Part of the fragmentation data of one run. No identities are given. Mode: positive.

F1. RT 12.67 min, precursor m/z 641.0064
TOP [>50%]: [602.027,641.001]
HIGH [20-50%]: [603.017,622.037]
MID [5-20%]: [210.920,222.863,224.943,232.953,304.869,328.007,355.221,380.923,395.024,408.770,413.988,460.652,482.815,516.700,532.840,542.000,547.918,551.476,575.911,593.116,617.980]

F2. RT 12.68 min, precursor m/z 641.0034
TOP [>50%]: [602.024]
HIGH [20-50%]: [640.998]
MID [5-20%]: [110.098,128.074,233.955,262.928,282.925,345.144,352.017,396.861,426.326,480.724,487.877,537.737,540.002,560.876,562.017,567.375,570.175,579.798,582.024,585.850,593.460,603.023,622.017,637.386]

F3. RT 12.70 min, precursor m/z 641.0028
TOP [>50%]: [602.022]
MID [5-20%]: [284.919,314.876,368.878,411.844,461.740,497.256,562.005,603.022,622.024]
LOW [<5%]: [174.095,176.020,236.927,255.079,308.858,366.758,396.838,411.976,450.053,450.801,456.879,457.432,465.015,495.255,499.992,504.797,507.959,518.013,519.876,526.785,528.785,530.146,537.553,575.650,610.365,621.938]

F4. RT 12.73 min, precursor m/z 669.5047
TOP [>50%]: [622.029]
HIGH [20-50%]: [602.018]
MID [5-20%]: [540.012,582.022,623.038]
LOW [<5%]: [155.128,195.008,268.910,334.912,360.008,380.030,388.992,402.803,475.772,478.008,518.275,520.001,540.926,542.957,566.084,569.619,590.368,602.872,603.780,604.046,624.032,626.266,638.989,641.502,648.972,650.519,650.989,657.981,659.989]

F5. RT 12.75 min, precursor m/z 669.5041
TOP [>50%]: [622.034]
HIGH [20-50%]: [602.027,623.034]
MID [5-20%]: [477.993,540.004,641.017]
LOW [<5%]: [133.974,140.963,285.881,313.187,346.870,352.871,425.853,452.659,483.464,495.204,504.697,517.987,542.746,582.021,582.312,597.288,597.556,599.958,603.018,621.878,623.173,624.061,638.987,643.008,643.511,649.939,649.980,654.612]

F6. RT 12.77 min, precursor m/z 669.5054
TOP [>50%]: [622.031]
HIGH [20-50%]: [602.023]
MID [5-20%]: [520.001,540.007,623.031,641.008]
LOW [<5%]: [229.897,250.932,268.924,320.856,361.028,428.918,457.008,490.892,541.004,558.010,565.000,587.680,602.230,603.016,607.716,619.975,624.042,628.963,630.449,639.979,648.996]

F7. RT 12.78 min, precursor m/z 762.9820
TOP [>50%]: [677.967,695.977,721.961]
HIGH [20-50%]: [540.007,602.022,622.031,739.964]
MID [5-20%]: [149.025,287.937,324.926,373.972,439.991,455.990,475.989,477.976,485.921,502.001,510.404,544.017,563.774,564.036,570.925,582.002,623.036,678.958,693.983,694.960,696.989,697.981,705.982,711.974,720.948,722.950,738.979,740.946,740.985]

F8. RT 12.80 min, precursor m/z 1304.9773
TOP [>50%]: [701.964]
HIGH [20-50%]: [622.029,703.960,1304.970]
MID [5-20%]: [623.028,681.963,683.949,684.000,685.955,702.965,703.884,705.980,711.958,712.694,713.972,730.934,866.108,948.582,1203.262]
LOW [<5%]: [686.440,721.264,786.509]

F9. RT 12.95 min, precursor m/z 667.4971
TOP [>50%]: [622.027]
MID [5-20%]: [477.979,540.004,602.025,623.028]
LOW [<5%]: [126.091,271.965,294.043,331.953,353.951,360.874,393.968,415.967,418.925,418.972,455.997,519.990,562.016,582.029,624.024,633.952,637.993,638.979,649.968]

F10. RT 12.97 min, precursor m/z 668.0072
TOP [>50%]: [622.029]
MID [5-20%]: [540.004,602.027,623.029]
LOW [<5%]: [141.028,267.171,279.971,331.952,354.910,393.967,439.007,458.198,475.998,476.968,477.997,478.982,503.161,517.940,540.995,581.984,582.038,603.020,603.059,619.966,622.447,636.939,641.032,655.881,655.929,657.971]

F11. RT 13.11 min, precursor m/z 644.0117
TOP [>50%]: [602.023,644.009]
MID [5-20%]: [186.963,248.982,270.976,287.942,343.947,354.966,364.908,367.006,393.926,393.966,410.871,440.155,455.986,487.960,518.015,521.987,537.999,540.011,562.014,581.229,582.025,591.698,603.030,604.029,637.974]

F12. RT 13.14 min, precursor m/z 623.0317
TOP [>50%]: [540.006,623.032]
HIGH [20-50%]: [393.970,475.993,477.989,558.017]
MID [5-20%]: [289.943,331.954,351.960,413.976,415.972,455.986,457.982,541.008]
LOW [<5%]: [269.939,287.948,290.928,291.939,329.958,333.950,353.956,373.965,391.975,395.965,478.986]

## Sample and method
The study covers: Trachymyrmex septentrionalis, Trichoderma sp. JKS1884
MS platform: maXis
Sample: time: day 4; material: ants; extract: dichloromethane:methanol 2:1; treatment: Trichoderma sp. JKS1884
Dataset: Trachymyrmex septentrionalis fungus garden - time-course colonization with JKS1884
